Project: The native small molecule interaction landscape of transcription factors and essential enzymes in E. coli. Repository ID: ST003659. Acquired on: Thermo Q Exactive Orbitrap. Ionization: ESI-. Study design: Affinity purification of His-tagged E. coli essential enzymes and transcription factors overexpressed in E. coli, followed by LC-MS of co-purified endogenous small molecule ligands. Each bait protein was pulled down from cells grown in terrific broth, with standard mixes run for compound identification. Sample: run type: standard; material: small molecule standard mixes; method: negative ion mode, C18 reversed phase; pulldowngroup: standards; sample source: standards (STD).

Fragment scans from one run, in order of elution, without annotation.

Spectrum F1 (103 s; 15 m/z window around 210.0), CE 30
strong (>30%): 177.0 181.0
medium (5-30%): 119.0 149.0 153.0 163.0 164.9 179.0 182.0 183.0

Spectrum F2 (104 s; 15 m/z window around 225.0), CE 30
strong (>30%): 178.9 196.9
medium (5-30%): 119.0 147.0 149.0 164.0 164.9 177.0 192.9 205.0

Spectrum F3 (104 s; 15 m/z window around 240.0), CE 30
strong (>30%): 103.0 119.0 131.0 147.0 164.9 177.0 192.9 196.9 205.0 206.9

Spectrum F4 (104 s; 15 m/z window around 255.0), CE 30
strong (>30%): 103.0 119.0 131.0 147.0 175.0 192.9 220.9 232.9
medium (5-30%): 205.0 210.9

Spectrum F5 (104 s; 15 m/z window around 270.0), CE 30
strong (>30%): 119.0 147.0 175.0
medium (5-30%): 131.0 133.0 192.9 207.0 220.9 234.9 248.9

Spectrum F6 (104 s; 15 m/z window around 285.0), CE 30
strong (>30%): 131.0 147.0 175.0
medium (5-30%): 119.0 159.0 192.9 236.9 250.9 262.9 285.1

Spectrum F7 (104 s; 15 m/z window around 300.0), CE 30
strong (>30%): 147.0 175.0 278.9
medium (5-30%): 119.0 183.0 220.9 222.9 250.9 298.9 299.1

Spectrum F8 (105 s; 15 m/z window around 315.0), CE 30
strong (>30%): 147.0 222.9 236.9 264.9 266.9 280.9 290.9 294.9 298.9 313.1

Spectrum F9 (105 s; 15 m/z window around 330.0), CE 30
strong (>30%): 147.0 250.9 278.9 280.9 294.9 298.9 306.9 308.9 326.9 327.3

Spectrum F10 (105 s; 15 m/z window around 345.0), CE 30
strong (>30%): 139.0 147.0 220.9 262.9 266.9 290.9 306.9 318.9 322.9 334.9

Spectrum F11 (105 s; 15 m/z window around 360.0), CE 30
strong (>30%): 147.0 278.9 306.9 334.9
medium (5-30%): 177.0 179.0 206.9 250.9 308.3 326.9

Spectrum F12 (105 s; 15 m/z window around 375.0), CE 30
strong (>30%): 80.0 97.0 147.0 266.9 294.9 322.9 350.9
medium (5-30%): 192.9 220.9 246.9
